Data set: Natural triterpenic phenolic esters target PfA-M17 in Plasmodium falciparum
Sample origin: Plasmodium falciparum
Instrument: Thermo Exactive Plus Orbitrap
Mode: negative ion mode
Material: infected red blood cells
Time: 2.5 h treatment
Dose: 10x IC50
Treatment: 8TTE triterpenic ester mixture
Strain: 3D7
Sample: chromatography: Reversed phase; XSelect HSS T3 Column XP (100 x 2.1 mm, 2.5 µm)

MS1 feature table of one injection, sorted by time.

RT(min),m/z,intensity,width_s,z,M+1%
1.28,113.035,1.5e6,3,1,4
1.28,401.095,1.4e6,2,1,13
1.28,119.034,1.3e6,2,-,-
1.28,254.087,1.2e6,3,1,7
1.28,391.125,9.6e5,3,1,12
1.28,313.111,9.4e5,2,-,-
1.28,113.024,9.4e5,2,-,-
1.28,364.114,9.2e5,2,-,-
1.28,88.040,9.2e5,5,-,-
1.28,299.095,7.5e5,3,-,-
1.28,143.034,7.5e5,2,-,-
1.28,200.053,7.1e5,3,-,-
1.28,334.104,4.1e5,2,-,-
1.29,146.064,2.9e6,4,1,2
1.29,298.112,2.7e6,2,1,10
1.29,405.140,2.7e6,2,1,12
1.29,311.108,2.4e6,3,1,10
1.29,118.050,2.4e6,5,-,-
1.29,89.024,2.3e6,2,-,-
1.29,127.051,1.7e6,3,1,5
1.29,268.102,1.1e6,2,-,-
1.29,101.024,6.5e5,2,-,-
1.29,128.035,6.2e5,5,-,-
1.29,291.129,5.9e5,3,-,-
1.30,237.083,2.3e6,4,-,-
1.30,369.143,2.0e6,3,1,13
1.30,333.077,1.4e6,4,1,8
1.30,477.113,4.6e5,3,-,-
1.30,237.114,4.0e5,3,-,-
1.31,735.267,7.8e5,8,1,28
1.31,149.044,4.6e5,3,-,-
1.31,417.137,4.4e5,6,-,-
1.32,130.050,3.1e6,6,1,5
1.32,101.024,1.3e6,2,-,-
1.33,113.024,2.1e6,3,-,-
1.34,119.034,3.3e6,5,1,6
1.35,89.024,4.4e6,10,1,4
1.35,238.088,2.2e6,10,-,-
1.35,131.034,9.1e5,5,1,7
1.35,149.044,6.8e5,5,-,-
1.36,161.044,3.8e6,2,1,7
1.36,713.285,2.4e6,6,1,26
1.36,113.024,2.4e6,6,1,6
1.36,143.034,2.3e6,2,1,8
1.36,359.118,1.6e6,7,1,13
1.36,237.098,1.3e6,6,1,9
1.36,237.117,9.3e5,6,1,7
1.36,310.113,5.0e5,7,-,-
1.36,87.008,4.4e5,9,-,-
1.38,130.050,1.4e6,7,-,-
1.38,236.571,4.6e5,9,-,-
1.39,161.045,3.5e6,5,1,8
1.39,143.034,2.1e6,5,-,-
1.39,236.990,8.4e5,5,-,-
1.39,140.011,4.9e5,2,-,-
1.39,179.058,4.7e5,11,1,13
1.40,141.016,2.9e6,2,-,-
1.40,101.024,1.5e6,4,1,6
1.41,119.034,3.3e6,5,-,-
1.42,114.055,2.3e6,3,-,-
1.42,101.024,1.0e6,5,-,-
1.43,113.024,1.4e6,3,-,-
1.43,180.059,1.4e6,3,1,5
1.43,149.045,5.2e5,3,-,-
1.44,140.011,4.3e6,3,-,-
1.44,119.034,2.0e6,3,-,-
1.44,658.253,1.3e6,8,1,26
1.44,238.090,9.6e5,10,-,-
1.44,600.218,6.2e5,8,1,26
1.44,114.055,3.3e6,2,1,6
1.44,294.118,6.8e5,12,1,15
1.45,161.045,2.1e6,3,-,-
1.45,242.072,4.8e5,5,-,-
1.46,378.108,2.7e6,9,1,12
1.46,422.141,1.5e6,10,1,14
1.47,237.085,3.6e6,4,-,-
1.47,320.073,1.5e6,10,-,-
1.48,114.055,2.5e6,3,-,-
1.48,215.032,9.9e5,17,-,-
1.48,425.144,6.7e5,12,1,16
1.49,323.076,1.1e6,12,-,-
1.52,223.019,8.4e5,4,-,-
1.52,156.990,4.0e5,5,-,-
1.53,187.108,5.4e5,5,-,-
1.54,114.055,1.3e6,6,-,-
1.54,131.045,3.9e5,6,-,-
1.55,502.158,3.8e5,11,1,18
1.57,145.061,2.6e6,4,1,8
1.57,215.032,7.0e5,5,-,-
1.58,116.071,5.3e5,2,-,-
1.59,116.928,5.8e5,13,-,-
1.59,321.078,5.2e5,19,1,11
1.60,324.081,9.9e5,14,1,10
1.60,222.014,8.9e5,13,-,-
1.60,401.095,4.1e5,23,1,13
1.64,296.133,2.7e6,6,1,13
1.65,299.136,1.3e6,6,1,10
1.66,376.150,7.1e5,7,1,15
1.67,255.131,1.0e6,5,1,10
1.67,117.074,8.1e5,5,1,2
